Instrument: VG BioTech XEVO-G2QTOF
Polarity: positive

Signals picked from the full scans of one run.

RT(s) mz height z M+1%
696 215.126 6.0e2 - -
696 338.341 4.0e2 1 27
697 122.924 2.8e2 - -
697 115.088 2.6e2 - -
697 139.913 3.2e2 - -
697 391.282 2.8e2 - -
697 158.100 2.9e2 - -
697 422.301 3.7e2 - -
697 236.171 3.1e2 - -
697 249.208 3.2e2 - -
697 449.204 3.1e2 - -
697 430.247 2.6e2 - -
697 182.193 4.6e2 - -
697 217.111 2.8e2 - -
697 171.150 4.8e2 - -
698 271.977 3.1e2 - -
698 158.096 3.1e2 - -
698 170.098 5.4e2 - -
698 368.304 3.5e2 - -
698 130.158 3.7e2 - -
698 182.190 4.6e2 - -
698 376.225 3.2e2 - -
698 174.127 4.9e2 - -
698 174.130 6.3e2 - -
698 289.143 5.2e2 - -
698 187.129 3.2e2 - -
698 422.299 2.7e2 - -
698 173.079 2.7e2 - -
698 104.111 3.6e2 - -
699 503.334 2.9e2 - -
699 231.101 4.5e2 - -
699 122.924 3.3e2 - -
699 229.147 4.9e2 - -
699 234.025 3.2e2 - -
699 139.916 3.2e2 - -
699 146.982 4.9e2 - -
700 284.296 3.1e2 - -
700 368.299 3.0e2 - -
700 215.127 5.1e2 - -
700 231.099 3.7e2 - -
700 234.021 4.0e2 - -
700 102.129 4.0e2 - -
700 368.307 3.2e2 - -
701 139.914 4.2e2 - -
701 422.321 4.5e2 - -
701 415.276 2.8e2 - -
701 261.151 3.2e2 - -
701 821.527 3.0e2 - -
701 591.392 2.7e2 - -
701 804.548 5.1e2 - -
701 207.163 3.8e2 - -
702 422.329 6.3e2 - -
702 820.520 5.7e2 - -
702 102.091 2.8e2 - -
702 803.541 6.2e2 - -
702 249.206 4.5e2 - -
702 170.099 3.8e2 - -
702 607.301 3.0e2 - -
703 271.977 3.0e2 - -
703 150.028 2.7e2 - -
703 233.080 6.0e2 - -
703 171.153 4.2e2 - -
703 422.329 3.1e2 - -
703 410.272 6.0e2 - -
704 422.324 4.3e2 - -
704 102.128 3.4e2 - -
704 273.173 3.4e2 - -
704 354.283 2.6e2 - -
704 129.054 2.6e2 - -
704 414.271 4.2e2 - -
704 415.279 2.9e2 - -
704 402.355 5.0e2 - -
705 170.097 5.2e2 - -
705 411.264 3.5e2 - -
705 130.160 3.2e2 - -
705 414.265 3.2e2 - -
705 431.246 4.3e2 - -
705 167.037 3.5e2 - -
705 279.097 5.7e2 - -
705 372.315 3.2e2 - -
705 102.092 3.3e2 - -
705 783.570 2.6e2 - -
705 182.189 4.0e2 - -
705 196.064 3.4e2 - -
706 170.094 3.2e2 - -
706 289.143 4.8e2 - -
706 231.098 3.6e2 - -
706 431.241 4.4e2 - -
706 146.985 4.1e2 - -
706 289.138 3.5e2 - -
706 414.277 2.8e2 - -
706 104.107 4.6e2 - -
706 394.305 3.4e2 - -
706 271.978 2.6e2 - -
707 149.024 4.1e2 1 15
707 249.206 4.0e2 - -
707 415.288 2.6e2 - -
707 229.142 5.6e2 - -
707 174.124 2.6e2 - -
707 233.078 5.7e2 - -
